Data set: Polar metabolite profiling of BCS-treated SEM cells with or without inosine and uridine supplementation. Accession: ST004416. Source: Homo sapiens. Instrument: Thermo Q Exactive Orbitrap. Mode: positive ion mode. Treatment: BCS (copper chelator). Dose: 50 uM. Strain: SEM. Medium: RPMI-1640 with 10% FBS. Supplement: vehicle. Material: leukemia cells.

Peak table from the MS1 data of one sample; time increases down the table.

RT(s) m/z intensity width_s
706 227.128 5.0e4 15
706 222.149 4.4e4 8
707 617.947 3.2e5 18
707 706.081 3.2e5 31
707 705.938 2.0e5 36
707 464.081 8.0e4 13
707 455.021 5.7e4 19
707 502.244 5.6e4 46
707 988.113 5.0e4 27
707 250.051 4.4e4 6
707 271.226 4.4e4 38
707 193.122 4.2e4 13
707 212.106 3.9e4 30
708 400.089 8.1e5 15
708 382.078 2.3e5 19
708 399.092 2.1e5 15
708 405.044 2.1e5 15
708 245.077 1.5e5 15
708 404.047 6.3e4 9
708 409.059 5.9e4 17
708 823.261 5.6e4 14
708 614.482 4.7e4 18
708 560.126 4.3e4 11
708 419.113 4.2e4 13
708 167.034 4.2e4 45
708 577.413 4.1e4 34
708 176.055 4.0e4 32
708 282.279 3.9e4 43
709 159.040 4.0e5 14
709 288.082 3.6e5 13
709 706.368 2.0e5 33
709 88.039 1.6e5 9
709 427.026 8.7e4 19
709 705.795 8.1e4 39
709 131.045 7.6e4 12
709 350.057 6.3e4 11
709 228.050 5.0e4 7
709 171.076 4.1e4 38
709 118.065 4.0e4 41
710 483.991 6.5e5 25
710 633.160 5.2e5 11
710 289.066 3.4e5 12
710 706.225 2.6e5 25
710 611.178 2.1e5 9
710 206.055 1.4e5 30
710 448.024 1.3e5 13
710 823.427 1.1e5 8
710 270.072 9.0e4 13
710 185.056 8.5e4 15
710 197.056 5.1e4 9
710 681.482 4.6e4 57
710 507.961 4.4e4 11
710 181.122 3.9e4 44
711 344.049 6.9e5 15
711 364.146 1.6e5 13
711 286.248 8.9e4 146
711 185.128 8.2e4 38
711 215.081 8.0e4 63
711 206.066 5.0e4 26
711 254.084 4.8e4 63
711 468.389 4.3e4 162
711 70.029 4.2e4 9
711 988.514 4.2e4 15
713 505.959 2.7e5 24
713 824.095 6.4e4 8
713 181.991 6.2e4 26
713 447.346 5.3e4 32
713 665.464 4.7e4 39
713 231.061 3.9e4 12
714 823.762 1.2e5 18
714 823.595 1.1e5 24
714 218.987 5.7e4 17
714 988.313 5.6e4 24
714 546.988 5.1e4 20
714 383.217 4.6e4 38
714 367.005 4.1e4 31
715 259.939 5.5e4 24
715 219.174 4.1e4 21
716 396.394 9.7e4 119
716 706.654 8.1e4 49
716 443.304 5.1e4 105
716 483.973 4.8e4 15
717 302.243 1.3e5 246
717 304.023 1.2e5 21
717 463.071 8.1e4 20
717 435.076 7.5e4 36
719 480.098 1.9e5 17
719 438.220 5.5e4 112
720 407.043 6.7e5 17
720 424.101 6.4e5 12
720 176.139 2.7e5 27
720 448.232 4.4e4 34
720 106.050 4.2e4 27
720 133.101 3.8e4 21
721 243.965 4.3e5 22
721 284.991 1.0e5 25
721 429.025 4.4e4 19
721 365.105 4.4e4 125
722 189.160 2.8e5 26
722 706.511 1.1e5 33
